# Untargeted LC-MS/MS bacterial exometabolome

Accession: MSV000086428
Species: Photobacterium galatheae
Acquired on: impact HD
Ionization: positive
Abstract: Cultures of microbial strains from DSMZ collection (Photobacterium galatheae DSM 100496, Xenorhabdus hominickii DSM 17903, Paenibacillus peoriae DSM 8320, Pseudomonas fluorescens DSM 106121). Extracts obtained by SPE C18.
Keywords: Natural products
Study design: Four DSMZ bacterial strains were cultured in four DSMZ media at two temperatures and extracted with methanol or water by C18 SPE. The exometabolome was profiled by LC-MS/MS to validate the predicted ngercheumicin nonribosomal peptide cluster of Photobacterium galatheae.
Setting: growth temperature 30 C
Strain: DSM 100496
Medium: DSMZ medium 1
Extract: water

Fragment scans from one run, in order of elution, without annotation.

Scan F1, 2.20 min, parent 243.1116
83.996: 1.00
84.035: 0.06
86.049: 0.73
87.052: 0.05
98.930: 0.38
116.944: 0.28
129.027: 0.16
132.063: 0.17
134.959: 0.16
157.978: 0.12
167.951: 0.06
185.964: 0.09
197.100: 0.22
200.989: 0.13

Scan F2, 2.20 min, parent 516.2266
70.013: 0.05
86.049: 0.12
158.011: 0.08
173.061: 1.00
174.065: 0.11
185.026: 0.08
197.102: 0.05
203.040: 0.08
231.037: 0.20
232.045: 0.03
286.158: 0.03
298.125: 0.03
316.134: 0.03
514.258: 0.04

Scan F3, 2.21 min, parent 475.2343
72.029: 0.24
86.048: 0.36
102.011: 0.36
130.011: 0.21
197.100: 0.35
215.076: 0.60
217.058: 0.88
225.098: 0.15
229.095: 0.26
243.114: 0.36
245.054: 1.00
316.135: 0.19
344.131: 0.18
376.160: 0.17

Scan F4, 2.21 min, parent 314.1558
83.996: 0.29
86.012: 0.05
86.048: 0.20
98.933: 0.05
104.990: 0.35
110.029: 0.10
129.027: 0.19
130.048: 0.05
139.050: 0.05
149.025: 1.00
150.030: 0.12
156.041: 0.06
197.101: 0.41
212.989: 0.06

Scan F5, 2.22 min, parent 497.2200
70.013: 0.14
86.048: 0.14
120.042: 0.11
127.048: 0.26
136.038: 1.00
137.042: 0.11
155.048: 0.29
173.061: 0.18
201.096: 0.48
202.101: 0.10
229.094: 0.48
230.095: 0.11
279.078: 0.34
286.121: 0.11

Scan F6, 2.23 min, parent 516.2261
70.012: 0.06
86.048: 0.12
130.011: 0.04
155.048: 0.03
158.010: 0.07
171.044: 0.03
173.061: 1.00
174.064: 0.12
185.027: 0.08
203.040: 0.10
231.037: 0.21
286.157: 0.04
328.099: 0.04
405.165: 0.03

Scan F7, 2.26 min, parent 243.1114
69.018: 0.03
83.996: 1.00
85.000: 0.04
86.048: 0.79
87.053: 0.03
98.930: 0.14
113.066: 0.03
116.946: 0.10
129.028: 0.08
132.063: 0.12
134.959: 0.04
152.073: 0.04
169.100: 0.04
197.100: 0.18

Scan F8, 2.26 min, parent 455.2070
70.013: 0.14
83.996: 0.08
86.048: 0.02
102.011: 0.04
120.040: 0.02
167.050: 0.07
169.102: 0.06
195.048: 0.06
197.100: 0.03
213.061: 0.08
215.113: 1.00
216.116: 0.13
241.058: 0.04
292.110: 0.02

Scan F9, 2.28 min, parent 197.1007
72.885: 0.23
90.902: 0.33
98.930: 0.65
111.941: 0.17
116.945: 0.31
132.920: 0.63
134.959: 0.27
142.917: 0.21
150.933: 1.00
152.971: 0.10
154.041: 0.09
155.941: 0.13
168.945: 0.13
173.955: 0.14

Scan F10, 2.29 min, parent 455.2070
70.013: 0.13
83.996: 0.06
102.011: 0.04
129.027: 0.02
167.050: 0.07
169.102: 0.08
181.066: 0.02
195.048: 0.07
213.061: 0.06
215.113: 1.00
216.117: 0.12
241.060: 0.04
292.114: 0.02
338.118: 0.02

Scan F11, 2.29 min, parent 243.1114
83.996: 0.90
84.999: 0.04
86.048: 1.00
87.051: 0.03
98.931: 0.19
116.944: 0.11
129.029: 0.06
132.064: 0.07
134.957: 0.07
141.030: 0.05
152.073: 0.08
152.972: 0.04
169.100: 0.09
197.101: 0.38

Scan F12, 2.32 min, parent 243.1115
83.996: 1.00
86.048: 0.55
98.930: 0.44
116.945: 0.30
118.978: 0.07
129.027: 0.13
134.958: 0.19
139.966: 0.10
152.071: 0.11
152.973: 0.15
169.102: 0.18
175.991: 0.10
197.101: 0.24
200.991: 0.07

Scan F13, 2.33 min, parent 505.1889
70.013: 0.13
120.039: 0.03
136.039: 0.18
137.041: 0.02
197.101: 0.03
201.096: 0.03
213.063: 0.03
215.115: 0.06
231.074: 1.00
232.077: 0.14
241.041: 0.04
247.086: 0.15
248.089: 0.03
481.131: 0.04

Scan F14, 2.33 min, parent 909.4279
169.101: 0.02
215.113: 1.00
216.116: 0.11
217.120: 0.02
241.059: 0.02
338.121: 0.06
409.196: 0.02
437.195: 0.03
455.208: 0.41
456.211: 0.09
457.214: 0.02
477.193: 0.01

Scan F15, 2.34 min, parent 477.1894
70.013: 0.08
201.096: 0.16
215.076: 0.10
215.113: 0.33
217.056: 0.10
235.047: 0.11
237.098: 0.38
245.054: 0.09
263.044: 0.17
281.054: 0.13
378.116: 0.74
379.119: 0.15
412.094: 0.10
477.189: 1.00

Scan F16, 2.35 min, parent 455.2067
70.013: 0.19
83.996: 0.08
102.010: 0.04
129.027: 0.02
167.049: 0.09
169.102: 0.09
181.068: 0.03
195.048: 0.08
209.065: 0.02
213.061: 0.07
215.113: 1.00
216.116: 0.12
241.059: 0.05
292.111: 0.02

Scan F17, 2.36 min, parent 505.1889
70.013: 0.18
86.048: 0.03
120.042: 0.03
129.063: 0.03
136.038: 0.27
201.096: 0.03
202.057: 0.03
213.062: 0.03
215.113: 0.06
231.074: 1.00
232.078: 0.16
241.038: 0.04
247.086: 0.17
248.087: 0.04

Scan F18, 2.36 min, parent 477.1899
86.048: 0.23
102.012: 0.18
187.077: 0.18
201.096: 0.36
215.077: 0.24
215.114: 0.16
217.056: 0.48
229.096: 0.18
237.099: 0.35
243.111: 0.27
245.054: 0.47
263.044: 0.17
378.116: 0.51
477.191: 1.00

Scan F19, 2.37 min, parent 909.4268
215.113: 1.00
216.117: 0.11
226.092: 0.03
231.074: 0.04
338.121: 0.04
341.167: 0.04
455.207: 0.34
456.211: 0.11
457.206: 0.03
477.186: 0.05
493.157: 0.03
549.265: 0.03
571.241: 0.04
587.211: 0.03

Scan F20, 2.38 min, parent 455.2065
70.013: 0.17
83.996: 0.08
102.010: 0.04
120.040: 0.02
127.048: 0.02
167.050: 0.10
169.101: 0.09
181.067: 0.03
195.048: 0.07
213.061: 0.06
215.113: 1.00
216.116: 0.12
241.059: 0.04
292.112: 0.03

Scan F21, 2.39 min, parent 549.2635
70.013: 0.11
115.045: 0.51
181.067: 0.69
182.071: 0.11
198.096: 0.34
209.065: 0.88
210.068: 0.16
226.094: 1.00
227.093: 0.13
306.128: 0.17
323.156: 0.22
324.142: 0.28
341.170: 0.31
406.198: 0.10

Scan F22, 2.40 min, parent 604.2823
86.049: 0.76
148.026: 0.24
201.095: 0.24
215.112: 0.20
229.093: 0.20
231.037: 0.52
243.114: 0.18
261.124: 0.42
298.126: 0.17
316.133: 0.32
344.132: 1.00
429.228: 0.38
491.193: 0.19
604.284: 0.46

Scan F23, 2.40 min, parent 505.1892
70.012: 0.12
86.050: 0.08
120.040: 0.13
129.063: 0.05
132.064: 0.05
136.038: 0.19
197.102: 0.05
201.096: 0.05
215.114: 0.05
217.094: 0.06
231.074: 1.00
232.076: 0.09
247.086: 0.14
265.096: 0.19

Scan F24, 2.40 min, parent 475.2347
86.049: 0.32
127.047: 0.28
148.025: 0.30
155.047: 0.22
187.078: 0.35
201.095: 1.00
229.094: 0.42
237.098: 0.32
243.114: 0.21
244.108: 0.27
245.055: 0.25
247.108: 0.28
378.116: 0.57
405.169: 0.34

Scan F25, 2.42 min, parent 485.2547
83.996: 0.11
86.049: 0.21
87.051: 0.02
129.026: 0.02
132.064: 0.80
133.067: 0.05
141.028: 0.04
183.083: 0.02
197.101: 0.92
198.104: 0.11
225.098: 0.10
229.131: 0.02
243.112: 1.00
244.114: 0.15

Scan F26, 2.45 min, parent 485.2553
83.996: 0.11
86.048: 0.26
129.027: 0.04
132.064: 0.84
133.067: 0.06
141.029: 0.04
155.047: 0.03
169.102: 0.02
197.100: 0.97
198.104: 0.14
199.106: 0.02
225.099: 0.07
243.112: 1.00
244.116: 0.13

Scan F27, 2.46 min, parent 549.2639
70.012: 0.21
115.046: 0.48
155.048: 0.25
181.067: 0.61
198.096: 0.43
209.067: 0.87
226.095: 1.00
227.081: 0.19
229.093: 0.23
306.125: 0.16
323.156: 0.18
324.139: 0.26
341.167: 0.30
406.201: 0.17

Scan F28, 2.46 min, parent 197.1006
70.905: 0.12
72.885: 0.12
90.900: 0.13
98.930: 0.60
108.915: 0.17
116.945: 0.17
121.042: 0.10
132.921: 0.84
134.958: 0.25
142.917: 0.12
150.934: 1.00
152.974: 0.12
155.943: 0.13
168.947: 0.10

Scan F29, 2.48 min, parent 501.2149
83.996: 0.35
86.048: 0.29
102.011: 0.59
127.047: 0.12
130.012: 0.41
148.025: 0.44
195.049: 0.13
197.100: 1.00
198.103: 0.12
213.060: 0.17
225.099: 0.27
241.059: 0.50
259.072: 0.60
260.074: 0.10

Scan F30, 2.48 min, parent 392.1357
70.013: 0.07
83.996: 0.18
110.028: 0.04
120.040: 1.00
121.044: 0.08
134.008: 0.07
136.037: 0.04
148.989: 0.05
181.067: 0.06
186.062: 0.12
231.089: 0.32
232.092: 0.05
245.091: 0.09
263.119: 0.04

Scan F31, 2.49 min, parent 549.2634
86.048: 0.39
115.045: 0.49
120.041: 0.29
129.064: 0.22
136.038: 0.23
155.048: 0.30
181.067: 0.94
189.057: 0.24
198.097: 0.49
209.065: 1.00
226.094: 0.83
229.095: 0.31
324.141: 0.24
341.167: 0.35

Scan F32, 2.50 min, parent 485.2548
83.996: 0.19
86.048: 0.45
110.028: 0.16
132.064: 0.71
147.040: 0.18
155.048: 0.28
155.083: 0.28
197.100: 1.00
198.101: 0.17
201.095: 0.25
215.113: 0.31
229.097: 0.18
243.112: 0.89
244.113: 0.19

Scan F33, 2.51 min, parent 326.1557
70.013: 0.25
72.029: 0.24
83.995: 0.24
86.047: 0.04
110.030: 0.05
116.029: 1.00
120.040: 0.08
129.064: 0.05
136.038: 0.05
138.055: 0.09
155.083: 0.09
183.083: 0.84
184.086: 0.04
319.045: 0.04

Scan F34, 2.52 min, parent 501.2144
83.997: 0.26
86.048: 0.33
102.011: 0.34
120.040: 0.41
127.048: 0.26
130.012: 0.28
136.038: 0.41
148.025: 0.67
155.047: 0.30
197.101: 1.00
225.098: 0.26
235.085: 0.31
241.061: 0.67
259.072: 0.46

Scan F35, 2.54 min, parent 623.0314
289.925: 0.06
331.938: 0.07
351.946: 0.07
393.961: 0.15
413.968: 0.13
415.963: 0.14
455.980: 0.15
457.974: 0.05
475.987: 0.19
477.983: 0.33
540.003: 0.84
541.005: 0.10
558.014: 0.30
623.032: 1.00

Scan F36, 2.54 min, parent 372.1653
83.996: 1.00
86.049: 0.77
102.011: 0.51
120.039: 0.08
129.027: 0.26
132.063: 0.86
167.049: 0.78
168.052: 0.09
195.047: 0.56
196.050: 0.08
197.100: 0.37
213.062: 0.29
241.058: 0.20
243.111: 0.39

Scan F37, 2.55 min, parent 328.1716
70.012: 0.12
72.028: 0.49
83.996: 0.31
86.048: 0.11
104.991: 0.12
110.029: 0.09
116.029: 0.45
129.064: 0.07
138.054: 0.20
149.025: 0.42
155.084: 0.12
183.083: 1.00
184.086: 0.08
269.028: 0.07

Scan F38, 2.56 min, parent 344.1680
72.029: 0.16
86.049: 0.19
104.990: 0.09
116.029: 0.11
127.046: 0.06
128.032: 0.05
132.064: 0.08
140.034: 0.10
141.066: 0.19
142.051: 0.05
163.043: 0.07
169.064: 0.05
170.048: 0.09
187.079: 1.00

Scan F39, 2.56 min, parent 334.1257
83.996: 0.11
86.049: 0.02
99.011: 0.05
103.009: 0.04
104.990: 0.27
120.040: 1.00
121.044: 0.06
127.011: 0.07
149.024: 0.91
150.028: 0.05
169.029: 0.10
186.063: 0.10
231.090: 0.21
232.093: 0.03

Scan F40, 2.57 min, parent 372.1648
83.996: 1.00
86.049: 0.66
102.011: 0.61
116.029: 0.09
120.039: 0.07
129.027: 0.14
132.064: 0.75
167.049: 0.68
168.055: 0.08
195.049: 0.42
197.101: 0.33
213.061: 0.18
241.059: 0.11
243.112: 0.23

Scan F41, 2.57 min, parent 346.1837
72.029: 0.34
73.972: 0.04
83.996: 0.04
84.033: 0.04
86.048: 0.14
128.032: 0.07
132.065: 0.09
140.033: 0.07
141.066: 0.18
142.051: 0.05
169.065: 0.04
170.052: 0.06
187.078: 1.00
188.082: 0.06

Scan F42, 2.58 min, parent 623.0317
289.924: 0.05
331.940: 0.08
351.946: 0.06
393.961: 0.13
413.966: 0.09
415.964: 0.12
455.979: 0.12
475.988: 0.16
477.984: 0.30
540.003: 0.82
541.003: 0.10
558.014: 0.30
623.032: 1.00

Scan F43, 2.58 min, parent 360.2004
83.995: 0.14
86.049: 0.61
104.010: 0.15
104.989: 0.24
116.030: 0.68
132.064: 0.26
163.043: 0.34
167.049: 1.00
180.082: 0.44
183.083: 0.23
201.097: 0.49
226.093: 0.23
247.106: 0.40
335.077: 0.12

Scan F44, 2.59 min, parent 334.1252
83.996: 0.04
104.990: 0.27
105.992: 0.03
110.028: 0.02
120.040: 0.30
121.043: 0.06
127.012: 0.02
130.026: 0.04
149.024: 1.00
150.027: 0.13
156.047: 0.03
169.029: 0.04
186.061: 0.03
231.088: 0.06

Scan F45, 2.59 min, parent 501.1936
70.013: 0.21
86.048: 0.20
120.039: 0.96
129.064: 0.25
136.037: 1.00
153.068: 0.20
169.101: 0.42
183.083: 0.21
197.101: 0.38
223.083: 0.23
235.083: 0.47
243.112: 0.35
245.074: 0.26
263.085: 0.21

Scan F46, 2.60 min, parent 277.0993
83.996: 0.17
98.930: 0.04
103.010: 0.06
107.005: 0.01
116.945: 0.03
120.040: 1.00
121.044: 0.09
131.011: 0.03
134.959: 0.02
149.024: 0.02
166.053: 0.12
167.057: 0.01
186.062: 0.04
231.088: 0.03

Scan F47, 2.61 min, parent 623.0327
289.926: 0.05
331.940: 0.08
351.947: 0.06
393.958: 0.15
413.970: 0.12
415.963: 0.13
455.980: 0.16
457.977: 0.05
475.987: 0.17
477.983: 0.30
540.003: 0.84
541.003: 0.09
558.015: 0.29
623.033: 1.00

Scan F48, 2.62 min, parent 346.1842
70.013: 0.07
72.029: 0.13
83.996: 0.10
84.033: 0.09
86.048: 0.20
110.029: 0.13
120.040: 0.41
141.065: 0.16
163.043: 0.06
166.054: 0.20
185.136: 0.12
187.078: 1.00
197.066: 0.07
241.030: 0.10

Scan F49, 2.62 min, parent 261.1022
86.013: 0.06
98.931: 1.00
103.009: 0.07
114.013: 0.06
116.945: 0.61
120.039: 0.29
134.960: 0.38
152.973: 0.25
157.979: 0.06
158.963: 0.09
170.035: 0.20
176.979: 0.07
194.993: 0.08
240.024: 0.06

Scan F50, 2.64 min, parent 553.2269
83.996: 0.07
120.040: 0.47
121.044: 0.04
166.054: 1.00
167.057: 0.12
186.062: 0.04
211.117: 0.02
231.089: 0.62
232.092: 0.09
244.105: 0.06
259.087: 0.04
277.100: 0.67
278.102: 0.15
279.114: 0.01

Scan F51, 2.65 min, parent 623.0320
289.926: 0.05
331.938: 0.08
351.947: 0.06
393.959: 0.15
413.968: 0.11
415.963: 0.10
455.981: 0.15
457.977: 0.05
475.986: 0.16
477.984: 0.35
540.003: 0.82
541.006: 0.10
558.014: 0.28
623.032: 1.00

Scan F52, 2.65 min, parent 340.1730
70.013: 0.30
83.996: 0.23
84.031: 0.02
86.048: 0.12
120.042: 0.05
132.062: 0.04
163.044: 0.03
174.024: 0.02
181.067: 1.00
182.071: 0.12
209.066: 0.29
210.071: 0.02
229.132: 0.13
293.076: 0.02

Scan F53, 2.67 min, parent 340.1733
70.013: 0.38
83.996: 0.40
86.048: 0.21
102.012: 0.05
120.039: 0.06
132.064: 0.08
163.042: 0.04
167.058: 0.04
181.067: 1.00
182.071: 0.12
209.066: 0.31
210.077: 0.04
229.129: 0.18
293.069: 0.04

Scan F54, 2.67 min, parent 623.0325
289.927: 0.05
331.939: 0.07
351.948: 0.06
393.960: 0.16
413.969: 0.12
415.963: 0.12
455.982: 0.16
457.976: 0.04
475.987: 0.19
477.984: 0.30
540.003: 0.87
541.007: 0.10
558.014: 0.31
623.033: 1.00

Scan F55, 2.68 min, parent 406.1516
70.014: 0.09
83.995: 0.22
102.012: 0.15
120.041: 0.99
121.043: 0.09
136.038: 1.00
159.055: 0.09
166.054: 0.36
167.051: 0.15
195.048: 0.16
205.071: 0.09
213.061: 0.10
231.086: 0.16
251.081: 0.37

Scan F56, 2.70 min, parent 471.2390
72.029: 0.39
83.996: 0.14
86.049: 0.27
102.011: 0.14
129.027: 0.20
130.011: 0.29
148.025: 0.93
155.046: 0.15
187.077: 0.19
197.100: 1.00
198.103: 0.11
225.098: 0.13
245.091: 0.15
247.107: 0.56

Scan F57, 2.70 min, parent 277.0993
83.996: 0.17
98.931: 0.10
103.011: 0.05
116.945: 0.05
120.040: 1.00
121.042: 0.04
131.011: 0.03
134.959: 0.05
139.965: 0.04
157.980: 0.05
166.053: 0.14
175.993: 0.03
185.979: 0.04
203.991: 0.03

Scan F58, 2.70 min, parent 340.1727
70.013: 0.44
71.015: 0.05
83.996: 0.33
84.033: 0.07
86.049: 0.19
104.989: 0.08
110.028: 0.06
120.040: 0.08
132.063: 0.07
163.043: 0.12
181.066: 1.00
182.070: 0.05
209.066: 0.33
229.130: 0.10

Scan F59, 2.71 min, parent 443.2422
72.031: 0.19
83.995: 0.16
86.048: 1.00
120.041: 0.47
130.014: 0.16
136.037: 0.23
183.083: 0.69
187.043: 0.20
197.099: 0.27
217.095: 0.67
229.135: 0.17
233.127: 0.18
235.086: 0.29
270.106: 0.24

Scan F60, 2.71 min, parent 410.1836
70.013: 0.05
86.048: 0.16
119.009: 0.05
120.041: 0.13
136.038: 1.00
137.042: 0.06
146.028: 0.06
187.079: 0.05
197.100: 0.06
205.067: 0.06
234.051: 0.05
249.072: 0.04
251.082: 0.35
252.087: 0.10

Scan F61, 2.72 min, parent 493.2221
86.047: 0.20
120.040: 0.32
175.088: 0.10
184.047: 0.13
231.038: 0.12
246.100: 0.25
265.097: 0.21
318.168: 0.18
346.161: 0.18
364.173: 0.32
419.185: 0.12
490.222: 0.14
491.206: 0.18
493.222: 1.00

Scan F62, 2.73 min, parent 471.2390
70.013: 0.15
72.029: 0.41
83.996: 0.20
86.049: 0.39
129.027: 0.23
130.011: 0.18
148.025: 0.85
183.119: 0.20
197.101: 1.00
225.097: 0.14
229.132: 0.16
245.091: 0.37
247.107: 0.45
261.124: 0.18

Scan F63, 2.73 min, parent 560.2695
70.013: 0.10
86.048: 0.06
120.041: 0.22
141.065: 0.33
155.048: 0.05
169.065: 0.38
170.069: 0.05
217.108: 0.11
245.091: 1.00
246.096: 0.14
298.135: 0.05
316.151: 0.10
392.171: 0.09
560.271: 0.11

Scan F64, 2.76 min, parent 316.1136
83.996: 0.14
104.990: 0.10
118.024: 0.09
130.027: 0.48
132.042: 0.18
144.045: 0.11
146.024: 0.56
149.024: 0.20
159.058: 0.38
170.028: 0.24
188.042: 1.00
189.045: 0.12
225.078: 0.12
270.103: 0.12

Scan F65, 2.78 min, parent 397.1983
70.013: 0.09
83.995: 0.09
86.048: 0.37
110.027: 0.09
116.029: 1.00
120.039: 0.71
121.046: 0.16
127.051: 0.09
130.027: 0.10
159.054: 0.09
169.032: 0.09
201.099: 0.12
231.098: 0.08
256.951: 0.08

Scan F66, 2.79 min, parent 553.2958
70.012: 0.11
86.048: 0.06
116.029: 0.03
133.024: 0.08
136.037: 0.04
183.084: 0.07
197.100: 0.03
211.083: 0.02
212.074: 0.02
213.060: 0.15
214.064: 0.02
230.090: 1.00
231.093: 0.12
343.185: 0.03

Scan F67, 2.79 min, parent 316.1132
86.048: 0.09
104.990: 0.46
120.040: 0.12
130.026: 0.35
132.042: 0.30
144.046: 0.08
146.024: 0.67
149.025: 0.83
150.031: 0.08
159.057: 0.35
170.028: 0.17
188.042: 1.00
189.046: 0.11
270.106: 0.13

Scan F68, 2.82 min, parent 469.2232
70.013: 0.22
83.996: 0.29
86.049: 0.19
102.011: 0.31
129.028: 0.12
132.063: 0.19
181.066: 1.00
182.071: 0.09
197.101: 0.67
198.105: 0.11
209.066: 0.48
243.111: 0.30
244.113: 0.07
338.121: 0.15

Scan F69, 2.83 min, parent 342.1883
70.013: 0.26
72.029: 0.09
83.996: 0.38
84.999: 0.05
86.048: 0.68
110.029: 0.06
116.029: 0.88
117.033: 0.08
118.045: 0.17
129.027: 0.29
141.030: 0.05
163.041: 0.09
197.101: 1.00
198.103: 0.12

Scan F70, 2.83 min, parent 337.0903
70.012: 0.37
83.996: 0.21
86.049: 0.34
98.930: 0.13
107.006: 0.05
116.030: 1.00
120.042: 0.17
136.968: 0.08
141.028: 0.07
188.049: 0.05
197.101: 0.47
199.085: 0.05
221.018: 0.05
337.088: 0.16

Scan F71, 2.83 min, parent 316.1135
83.996: 0.10
86.048: 0.09
98.931: 0.09
104.989: 0.43
110.028: 0.10
130.026: 0.19
132.042: 0.17
146.024: 0.10
149.024: 1.00
150.028: 0.16
157.042: 0.10
159.058: 0.22
185.042: 0.10
188.040: 0.18

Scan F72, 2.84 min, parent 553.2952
70.013: 0.28
72.029: 0.10
86.048: 0.10
133.023: 0.10
183.084: 0.09
197.101: 0.10
212.076: 0.08
213.061: 0.16
229.131: 0.09
230.090: 0.71
231.074: 1.00
232.080: 0.16
330.154: 0.06
337.086: 0.08

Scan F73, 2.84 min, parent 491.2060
86.050: 0.15
120.040: 0.11
129.063: 0.15
136.038: 0.15
155.084: 0.11
159.057: 0.15
197.099: 0.11
201.095: 0.11
231.046: 0.10
247.087: 0.11
249.058: 0.11
378.116: 1.00
379.121: 0.28
491.206: 0.60

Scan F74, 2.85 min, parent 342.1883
70.013: 0.23
72.029: 0.40
83.996: 0.40
86.048: 1.00
104.989: 0.15
116.029: 0.71
129.026: 0.13
132.064: 0.25
138.053: 0.11
155.084: 0.11
183.083: 0.99
184.084: 0.08
197.100: 0.39
248.037: 0.16

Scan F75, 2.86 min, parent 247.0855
115.013: 0.06
118.024: 0.18
130.027: 0.29
132.042: 0.38
142.028: 0.17
143.036: 0.08
144.044: 0.19
146.024: 0.64
158.050: 0.06
159.058: 1.00
160.044: 0.06
160.061: 0.10
170.028: 0.26
188.041: 0.56

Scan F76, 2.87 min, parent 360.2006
72.029: 0.17
86.048: 1.00
104.989: 0.24
130.027: 0.21
132.064: 0.27
138.055: 0.15
155.083: 0.18
159.059: 0.16
163.042: 0.37
183.083: 0.77
188.041: 0.12
197.100: 0.22
201.096: 0.70
275.027: 0.29

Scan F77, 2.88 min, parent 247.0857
115.013: 0.08
117.017: 0.06
118.024: 0.24
130.026: 0.37
132.042: 0.42
142.029: 0.17
143.035: 0.12
144.045: 0.22
146.024: 0.69
159.058: 1.00
160.044: 0.06
160.060: 0.08
170.028: 0.31
188.042: 0.49

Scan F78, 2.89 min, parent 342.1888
72.030: 0.19
83.995: 0.22
86.048: 0.45
110.031: 0.04
116.030: 0.05
118.046: 0.04
132.063: 0.27
138.054: 0.11
155.082: 0.08
183.083: 1.00
184.087: 0.07
197.101: 0.11
211.083: 0.05
248.036: 0.12

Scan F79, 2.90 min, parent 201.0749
98.930: 1.00
99.935: 0.04
100.926: 0.04
115.015: 0.05
116.945: 0.60
117.017: 0.07
130.027: 0.11
132.042: 0.29
134.958: 0.48
142.028: 0.12
152.973: 0.24
158.047: 0.05
159.058: 0.24
176.948: 0.05

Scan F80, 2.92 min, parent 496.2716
70.013: 0.39
159.059: 0.15
183.046: 0.26
183.120: 0.83
188.041: 0.37
201.074: 0.36
205.069: 0.13
238.096: 0.15
247.086: 0.19
266.094: 0.94
267.097: 0.17
351.190: 1.00
352.194: 0.27
379.185: 0.14

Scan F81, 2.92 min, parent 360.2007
86.048: 1.00
104.990: 0.40
132.064: 0.20
138.054: 0.14
144.008: 0.18
155.083: 0.23
163.044: 0.51
183.082: 0.37
184.069: 0.11
201.095: 0.91
254.013: 0.14
257.012: 0.20
275.028: 0.15
292.970: 0.28

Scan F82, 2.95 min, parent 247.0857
117.015: 0.07
118.025: 0.24
130.026: 0.41
132.042: 0.38
142.029: 0.19
143.037: 0.11
144.045: 0.22
146.025: 0.68
147.027: 0.06
159.058: 1.00
160.043: 0.10
160.059: 0.10
170.028: 0.26
188.041: 0.49

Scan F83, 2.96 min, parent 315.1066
98.932: 0.11
104.990: 0.40
110.028: 0.08
116.945: 0.10
120.041: 0.05
130.025: 0.05
134.958: 0.05
149.025: 1.00
150.029: 0.07
156.043: 0.04
174.027: 0.03
176.957: 0.09
194.970: 0.09
257.972: 0.03

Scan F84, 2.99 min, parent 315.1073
84.033: 0.07
98.929: 0.07
104.990: 0.40
110.031: 0.05
116.945: 0.06
120.040: 0.04
144.007: 0.06
149.025: 1.00
150.029: 0.15
156.044: 0.03
159.083: 0.04
178.973: 0.03
194.977: 0.06
225.075: 0.04

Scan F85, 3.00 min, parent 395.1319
86.048: 0.09
110.029: 0.05
120.040: 1.00
121.045: 0.12
136.040: 0.07
155.083: 0.05
166.054: 0.19
183.083: 0.16
201.096: 0.44
235.085: 0.50
236.088: 0.07
251.076: 0.05
332.057: 0.06
337.090: 0.06

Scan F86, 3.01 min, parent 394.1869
86.048: 0.08
102.010: 0.06
120.040: 1.00
121.043: 0.10
129.064: 0.05
130.026: 0.05
148.987: 0.07
166.055: 0.08
201.095: 0.10
218.055: 0.05
235.085: 0.25
236.087: 0.07
237.097: 0.06
292.971: 0.06

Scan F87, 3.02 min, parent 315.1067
84.031: 0.07
98.930: 0.12
104.989: 0.40
130.028: 0.04
144.005: 0.08
147.079: 0.04
149.024: 1.00
150.029: 0.11
150.934: 0.04
152.974: 0.04
176.958: 0.05
194.967: 0.04
229.009: 0.05
274.956: 0.04

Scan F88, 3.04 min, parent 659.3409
120.040: 0.20
141.065: 0.15
169.065: 0.29
199.080: 0.14
217.109: 0.07
227.079: 0.30
229.093: 0.13
245.102: 0.07
247.107: 0.08
316.151: 0.11
344.168: 1.00
345.172: 0.19
491.244: 0.16
659.343: 0.27

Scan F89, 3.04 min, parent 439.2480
70.013: 0.36
86.048: 0.37
110.027: 0.08
113.030: 0.07
116.029: 0.91
138.054: 0.15
183.083: 0.33
183.121: 0.50
184.084: 0.07
184.123: 0.11
211.083: 0.07
211.118: 0.40
229.131: 1.00
230.135: 0.13

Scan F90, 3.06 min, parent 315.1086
98.931: 0.14
104.990: 0.37
110.030: 0.09
116.947: 0.06
129.068: 0.06
130.027: 0.04
134.956: 0.04
147.046: 0.03
149.024: 1.00
150.028: 0.10
159.057: 0.03
214.996: 0.04
225.070: 0.04
292.966: 0.07

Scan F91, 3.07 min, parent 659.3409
120.041: 0.19
141.065: 0.22
169.065: 0.46
199.076: 0.17
217.108: 0.15
227.077: 0.36
229.097: 0.12
245.099: 0.07
298.138: 0.10
316.148: 0.08
344.168: 1.00
345.170: 0.23
491.244: 0.16
659.345: 0.35
